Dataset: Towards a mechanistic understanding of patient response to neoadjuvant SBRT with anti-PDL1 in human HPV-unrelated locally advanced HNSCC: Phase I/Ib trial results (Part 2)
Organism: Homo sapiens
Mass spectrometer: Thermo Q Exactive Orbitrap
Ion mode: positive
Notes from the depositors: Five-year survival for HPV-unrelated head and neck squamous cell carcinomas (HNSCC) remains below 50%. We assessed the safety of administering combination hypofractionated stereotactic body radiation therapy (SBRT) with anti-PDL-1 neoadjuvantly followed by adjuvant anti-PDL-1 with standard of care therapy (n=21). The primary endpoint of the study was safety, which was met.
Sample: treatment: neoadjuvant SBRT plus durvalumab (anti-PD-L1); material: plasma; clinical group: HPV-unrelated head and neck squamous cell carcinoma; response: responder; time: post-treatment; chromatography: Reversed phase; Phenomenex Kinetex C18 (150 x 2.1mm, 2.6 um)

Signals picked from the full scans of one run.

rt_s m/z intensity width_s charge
102 349.017 6.4e4 9 -
102 201.972 2.8e4 6 -
102 828.784 2.7e4 4 -
102 199.988 4.5e5 36 -
102 111.984 1.8e5 10 -
102 151.097 1.8e5 7 -
102 129.102 1.0e5 2 -
102 227.982 9.8e4 9 -
102 208.133 9.6e4 1 -
102 128.071 3.7e4 21 -
102 322.949 3.2e4 5 -
102 142.967 3.1e4 6 -
102 97.040 2.6e4 1 -
102 166.086 3.6e5 2 1
102 227.102 1.7e5 1 -
102 220.118 9.7e4 2 -
102 127.075 6.8e4 5 -
102 166.097 5.1e4 2 -
102 371.020 2.7e4 4 -
103 165.112 1.2e5 2 -
103 79.498 5.7e4 11 -
103 153.139 5.1e5 2 -
103 195.123 4.5e5 2 -
103 145.979 3.9e5 2 -
103 128.951 3.7e5 49 -
103 200.972 3.5e5 50 -
103 191.978 3.5e5 2 -
103 201.008 2.8e5 8 -
103 148.953 2.7e5 1 -
103 346.009 2.5e5 51 -
103 117.959 2.3e5 51 -
103 243.099 2.0e5 2 -
103 169.977 1.8e5 8 -
103 192.138 1.5e5 1 -
103 154.967 1.2e5 48 -
103 136.112 1.2e5 3 -
103 120.081 9.0e4 3 -
103 125.972 9.0e4 12 -
103 180.990 8.9e4 7 -
103 166.991 8.1e4 4 -
103 349.007 8.1e4 44 -
103 203.994 7.2e4 6 -
103 155.070 5.4e4 4 -
103 127.972 5.4e4 6 -
103 199.180 4.8e4 14 -
103 127.967 4.6e4 8 -
103 216.019 3.9e4 9 -
103 195.993 4.4e5 47 -
103 126.091 4.1e5 1 -
103 150.128 3.1e5 3 -
103 137.987 2.9e5 37 -
103 180.159 2.2e5 3 -
103 181.988 1.3e5 8 -
103 98.961 1.2e5 51 -
103 155.118 1.1e5 1 -
103 150.996 1.1e5 5 -
103 143.118 1.0e5 1 -
103 228.007 9.3e4 6 -
103 182.962 7.5e4 48 -
103 124.956 7.5e4 4 -
103 155.994 6.5e4 9 -
103 224.128 6.5e4 8 -
103 183.989 5.6e4 9 -
103 172.152 4.9e4 18 -
103 331.007 4.9e4 5 -
103 354.012 4.4e4 8 -
103 73.065 4.1e4 52 -
103 171.959 4.1e4 4 -
104 144.081 5.0e5 2 -
104 132.081 4.0e5 1 1
104 818.866 3.4e5 1 -
104 276.180 2.2e5 1 -
104 146.118 2.0e5 2 -
104 130.065 1.9e5 2 -
104 121.028 1.5e5 1 -
104 143.072 1.1e5 2 -
104 165.031 9.4e4 53 -
104 116.524 6.6e4 3 -
104 151.112 5.6e4 6 -
104 223.988 5.1e5 8 -
104 246.006 4.7e5 2 -
104 202.086 4.6e5 1 1
104 118.065 3.5e5 2 -
104 261.144 3.3e5 1 -
104 203.620 3.0e5 1 -
104 283.014 2.6e5 1 -
104 218.978 2.4e5 5 -
104 283.175 2.4e5 1 -
104 518.238 1.9e5 2 -
104 287.008 1.9e5 1 -
104 504.222 1.8e5 1 -
104 231.120 1.7e5 1 -
104 324.217 1.4e5 6 -
104 167.107 1.3e5 3 -
104 153.091 1.3e5 5 -
104 301.140 1.2e5 2 -
104 226.038 1.1e5 1 -
104 69.045 1.1e5 7 -
104 259.013 1.0e5 2 -
104 311.096 9.2e4 1 -
104 196.097 9.1e4 2 -
104 392.003 8.6e4 1 -
104 137.096 8.1e4 3 -
104 283.263 7.7e4 21 -
104 589.792 7.4e4 2 -
104 219.976 5.9e4 4 -
104 142.123 5.8e4 18 -
104 233.138 4.3e4 18 -
104 242.011 4.8e5 2 -
104 344.228 4.4e5 1 -
104 169.086 4.3e5 1 -
104 306.133 4.3e5 1 -
104 227.089 4.1e5 1 -
104 123.080 3.7e5 1 -
104 158.118 3.5e5 2 -
104 192.105 3.0e5 1 -
104 151.075 2.9e5 1 -
104 533.937 2.6e5 1 -
104 287.033 2.5e5 2 -
104 107.070 2.0e5 69 -
104 217.107 2.0e5 25 -
104 191.029 1.8e5 1 -
104 115.075 1.4e5 2 -
104 169.133 1.1e5 1 -
104 213.983 1.0e5 7 -
104 258.055 8.2e4 1 -
104 95.085 7.9e4 3 -
104 113.060 6.5e4 56 -
105 388.253 5.0e5 1 -
105 227.175 4.3e5 2 -
105 270.191 2.8e5 1 -
105 211.057 2.5e5 1 -
105 94.045 2.2e5 11 -
105 143.981 1.6e5 15 -
105 98.014 1.4e5 5 -
105 143.107 1.2e5 2 -
105 175.111 1.2e5 1 -
105 199.097 1.1e5 2 -
105 219.113 1.1e5 2 -
105 155.107 1.0e5 4 -
105 122.547 8.6e4 2 -
105 109.022 7.7e4 7 -
105 81.070 5.8e4 21 -
105 125.529 5.1e4 3 -
105 83.085 4.4e4 2 -
105 397.149 2.6e5 2 -
105 437.141 2.4e5 2 -
105 203.106 1.8e5 2 -
105 178.086 1.6e5 1 -
105 379.138 1.2e5 1 -
105 190.050 9.4e4 2 -
105 486.864 2.1e5 1 -
105 183.020 1.9e5 5 -
105 242.034 1.9e5 5 -
105 112.519 1.8e5 8 -
105 217.979 1.8e5 4 -
105 160.983 1.3e5 4 -
105 156.102 1.0e5 2 -
105 213.112 8.3e4 2 -
105 98.096 7.1e4 1 -
106 241.203 3.8e5 2 -
106 168.102 3.6e5 1 -
106 356.133 3.3e5 1 -
106 312.120 3.2e5 1 -
106 664.058 2.7e5 2 -
106 943.055 2.2e5 2 -
106 91.054 2.1e5 4 -
106 85.078 1.6e5 6 -
106 89.060 1.6e5 17 -
106 180.102 1.3e5 1 -
106 158.991 1.2e5 5 -
106 585.270 4.9e5 1 -
106 248.091 2.1e5 1 -
106 328.233 4.3e5 2 -
106 231.149 4.0e5 1 -
106 484.232 2.8e5 1 -
106 453.343 2.5e5 1 -
106 197.128 1.8e5 2 -
107 300.029 4.2e5 2 -
107 300.052 4.0e5 2 -
107 372.259 3.8e5 1 -
107 211.115 3.5e5 1 -
107 299.045 3.3e5 2 -
107 243.063 3.2e5 2 -
107 141.091 2.9e5 2 -
107 171.138 2.6e5 2 -
107 780.939 2.5e5 3 -
107 759.774 1.3e5 3 -
107 304.047 5.3e5 2 -
107 404.191 3.3e5 1 -
107 185.165 2.1e5 1 -
107 589.792 1.7e5 1 -
107 966.497 4.0e5 1 -
107 966.218 1.6e5 3 2
107 180.065 1.6e5 1 -
108 281.195 3.5e5 1 -
108 225.089 2.9e5 1 -
108 966.610 2.3e5 2 -
108 237.169 2.1e5 2 -
108 966.442 2.0e5 1 -
108 365.159 1.8e5 1 -
108 849.928 1.5e5 2 -
108 185.081 1.1e5 1 -
108 414.176 8.6e4 2 -
108 345.133 4.2e5 2 -
108 257.149 3.8e5 1 -
108 145.101 3.6e5 2 -
108 342.248 3.6e5 2 -
108 377.123 3.6e5 2 -
108 814.348 3.2e5 2 -
108 842.307 3.2e5 2 -
108 335.148 2.8e5 2 -
108 147.080 2.7e5 2 -
108 326.211 2.6e5 1 -
108 237.112 2.5e5 2 -
108 330.227 2.3e5 2 -
108 141.018 2.2e5 2 -
108 167.070 2.0e5 2 -
108 119.085 1.8e5 1 -
108 257.167 1.8e5 2 -
108 115.054 1.7e5 1 -
108 455.083 1.5e5 1 -
108 413.143 1.5e5 1 -
108 497.109 1.4e5 2 -
108 173.096 1.3e5 1 -
108 254.138 1.3e5 1 -
108 386.274 3.2e5 1 -
108 510.090 2.7e5 2 -
108 428.154 2.6e5 2 -
108 444.222 2.5e5 1 -
108 456.081 2.3e5 2 -
108 175.112 2.3e5 2 -
108 511.088 2.2e5 2 -
108 470.061 1.4e5 1 -
108 496.110 1.4e5 2 -
108 151.096 1.1e5 3 -
108 453.083 1.0e5 1 -
108 85.028 6.8e4 1 -
109 332.243 4.3e5 2 -
109 201.112 4.1e5 1 -
109 179.118 3.5e5 2 -
109 207.101 3.0e5 1 -
109 204.123 2.5e5 2 -
109 474.327 2.2e5 1 -
109 161.096 1.9e5 1 -
109 227.175 1.5e5 2 -
109 154.086 1.5e5 1 -
109 512.086 1.3e5 1 -
109 93.037 1.2e5 3 -
109 518.353 1.2e5 1 -
109 195.101 1.0e5 4 -
109 243.110 3.6e5 1 -
109 266.186 2.2e5 1 -
109 241.104 1.6e5 1 -
109 88.112 1.4e5 8 -
109 132.035 1.3e5 2 -
109 239.091 1.1e5 1 -
109 103.050 1.0e5 8 -
109 242.034 9.4e4 2 -
109 137.987 9.3e4 5 -
109 195.138 8.5e4 3 -
109 299.148 8.4e4 2 -
109 171.034 7.3e4 4 -
109 257.138 6.6e4 2 -
109 200.972 6.6e4 2 -
109 90.507 5.0e5 4 -
109 91.006 4.9e5 9 -
109 102.034 4.0e5 3 -
109 226.012 3.5e5 3 -
109 172.133 3.1e5 2 -
109 186.221 3.1e5 1 -
109 89.507 3.0e5 3 -
109 153.993 2.9e5 4 -
109 227.010 2.9e5 4 -
109 211.144 2.8e5 2 -
109 124.087 2.5e5 9 -
109 134.060 2.4e5 2 -
109 74.096 2.2e5 8 -
109 143.107 2.1e5 1 -
109 91.504 1.9e5 8 -
109 346.009 1.8e5 2 -
109 181.988 1.8e5 3 -
109 138.995 1.7e5 3 -
109 167.013 1.7e5 3 -
109 178.991 1.6e5 3 -
109 294.133 1.4e5 1 -
109 109.022 1.4e5 6 -
109 69.045 1.3e5 3 -
109 144.957 1.3e5 3 -
109 160.984 1.3e5 6 -
109 130.522 1.3e5 3 -
109 152.995 1.2e5 4 -
109 150.996 1.2e5 3 -
109 193.122 1.1e5 4 -
109 313.162 9.7e4 1 -
109 98.961 9.7e4 5 -
109 123.040 9.5e4 3 -
109 199.988 8.5e4 2 -
109 151.035 8.2e4 2 -
109 548.233 7.3e4 2 -
109 182.012 6.9e4 5 -
109 109.101 6.9e4 2 -
110 215.983 4.9e5 2 -
110 273.169 4.2e5 2 -
110 388.196 4.0e5 2 -
110 198.017 3.6e5 3 -
110 174.957 3.5e5 3 -
110 312.216 3.3e5 2 -
110 190.979 2.8e5 3 -
110 196.017 2.5e5 6 -
110 217.979 2.4e5 2 -
110 271.165 2.3e5 3 -
110 659.834 2.3e5 2 -
110 185.114 2.3e5 1 -
110 172.956 2.2e5 2 -
110 207.017 2.0e5 3 -
110 137.096 1.9e5 3 -
110 110.522 1.8e5 4 -
110 181.086 1.7e5 2 -
110 213.983 1.7e5 2 -
110 176.953 1.7e5 2 -
110 398.326 1.7e5 1 -
110 228.007 1.5e5 2 -
110 139.018 1.5e5 8 -
110 98.014 1.5e5 3 -
110 172.975 1.5e5 4 -
110 192.976 1.4e5 4 -
110 255.158 1.4e5 1 -
110 140.991 1.3e5 3 -
110 182.022 1.2e5 2 -
110 371.170 1.2e5 1 -
110 149.096 1.2e5 2 -
110 194.975 1.2e5 2 -
110 126.972 1.1e5 3 -
110 124.956 1.1e5 2 -
110 165.091 1.0e5 4 -
110 271.154 1.0e5 2 -
110 141.959 9.8e4 4 -
110 116.524 9.6e4 2 -
110 188.978 8.6e4 2 -
110 636.758 8.2e4 2 -
110 165.983 7.6e4 2 -
110 119.090 6.9e4 2 -
110 102.055 6.8e4 4 -
110 98.096 6.1e4 2 -
110 270.133 2.3e5 2 -
110 259.117 1.6e5 2 -
110 200.012 1.4e5 4 -
110 464.191 1.0e5 2 -
110 356.264 9.7e4 1 -
110 299.110 9.0e4 1 -
110 294.154 8.0e4 1 -
110 444.316 1.6e5 1 -
110 400.290 1.5e5 2 -
110 200.070 1.2e5 3 -
110 206.081 8.8e4 1 -
110 162.984 7.9e4 2 -
110 115.074 5.9e4 6 -
110 149.988 5.1e4 2 -
111 488.342 1.4e5 1 -
111 214.143 1.0e5 1 -
111 246.006 1.0e5 2 -
111 210.128 9.8e4 8 -
111 165.031 6.2e4 3 -
111 137.132 4.4e5 2 -
111 186.558 3.3e5 2 -
111 336.078 1.9e5 2 -
111 287.033 1.8e5 2 -
111 177.054 1.7e5 2 -
111 274.183 1.5e5 1 -
111 253.143 1.0e5 1 -
111 327.076 1.0e5 2 -
111 338.075 8.8e4 2 -
111 135.117 8.6e4 5 -
111 303.101 7.8e4 2 -
111 125.096 7.4e4 3 -
111 142.086 5.1e5 2 -
111 169.122 4.7e5 2 -
111 482.295 4.4e5 1 -
111 514.186 4.3e5 2 1
111 358.258 4.1e5 2 -
111 186.059 3.6e5 2 -
111 527.182 3.4e5 1 1
111 81.045 3.3e5 8 -
111 244.011 3.2e5 2 -
111 170.081 3.2e5 1 -
111 133.101 3.0e5 2 -
111 185.059 2.6e5 2 -
111 557.165 2.5e5 1 -
111 526.183 2.4e5 1 -
111 518.192 2.4e5 1 -
111 495.236 2.4e5 1 -
111 223.144 2.2e5 2 -
111 471.277 2.1e5 1 -
111 299.127 2.0e5 2 -
111 96.081 2.0e5 1 -
111 520.340 1.9e5 4 -
111 146.118 1.9e5 1 -
111 315.133 1.8e5 2 -
111 559.161 1.8e5 1 -
